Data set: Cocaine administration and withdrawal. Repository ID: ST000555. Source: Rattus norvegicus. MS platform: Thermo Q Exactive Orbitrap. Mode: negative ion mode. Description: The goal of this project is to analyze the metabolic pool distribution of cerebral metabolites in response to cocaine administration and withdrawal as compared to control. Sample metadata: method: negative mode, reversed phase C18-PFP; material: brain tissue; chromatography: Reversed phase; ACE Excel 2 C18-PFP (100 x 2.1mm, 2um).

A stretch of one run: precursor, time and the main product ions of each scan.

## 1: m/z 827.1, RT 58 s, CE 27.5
323.2 [846], 341.0 [190], 424.8 [54], 443.0 [44], 502.9 [634], 545.2 [283], 586.5 [40], 587.2 [419], 604.4 [47], 605.1 [184], 664.4 [74], 665.1 [999], 707.3 [328], 749.1 [394], 766.9 [206], 809.1 [60]

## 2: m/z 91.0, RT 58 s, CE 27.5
59.0 [79], 71.0 [91], 89.1 [37], 90.9 [999]

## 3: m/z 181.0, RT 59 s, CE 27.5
122.0 [38], 136.9 [39], 138.0 [592], 139.1 [32], 181.0 [999]

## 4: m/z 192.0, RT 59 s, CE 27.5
148.1 [999]

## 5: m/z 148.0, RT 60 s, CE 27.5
104.0 [6], 119.0 [51], 120.1 [37], 130.1 [5], 148.0 [999]

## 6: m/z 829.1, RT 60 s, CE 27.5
323.0 [73], 340.9 [132], 442.8 [52], 503.0 [492], 504.0 [125], 545.2 [77], 587.0 [98], 588.1 [42], 604.8 [156], 606.1 [38], 665.1 [999], 666.1 [322], 707.2 [61], 708.4 [30], 749.1 [144], 750.2 [80], 767.0 [140], 767.9 [63]

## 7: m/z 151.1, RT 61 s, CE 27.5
50.1 [259], 100.0 [460], 121.0 [27], 122.1 [17], 122.9 [61], 133.1 [20], 135.9 [51], 142.4 [83], 150.9 [999]

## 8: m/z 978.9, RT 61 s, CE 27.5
323.4 [69], 665.0 [628], 748.7 [44], 767.0 [113], 827.1 [999], 880.1 [59], 917.8 [195]

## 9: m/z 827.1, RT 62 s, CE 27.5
323.1 [23], 340.9 [127], 383.3 [62], 442.4 [41], 443.0 [82], 485.3 [49], 503.0 [571], 545.1 [40], 586.5 [37], 587.1 [99], 604.8 [49], 665.1 [999], 707.3 [126], 748.5 [37], 749.2 [307], 766.9 [214]

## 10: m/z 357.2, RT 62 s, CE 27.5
277.1 [999], 278.0 [144]

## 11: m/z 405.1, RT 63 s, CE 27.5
151.0 [999], 272.7 [66], 282.8 [100]

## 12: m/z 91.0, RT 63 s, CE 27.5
59.0 [74], 71.0 [98], 89.0 [48], 90.9 [999]
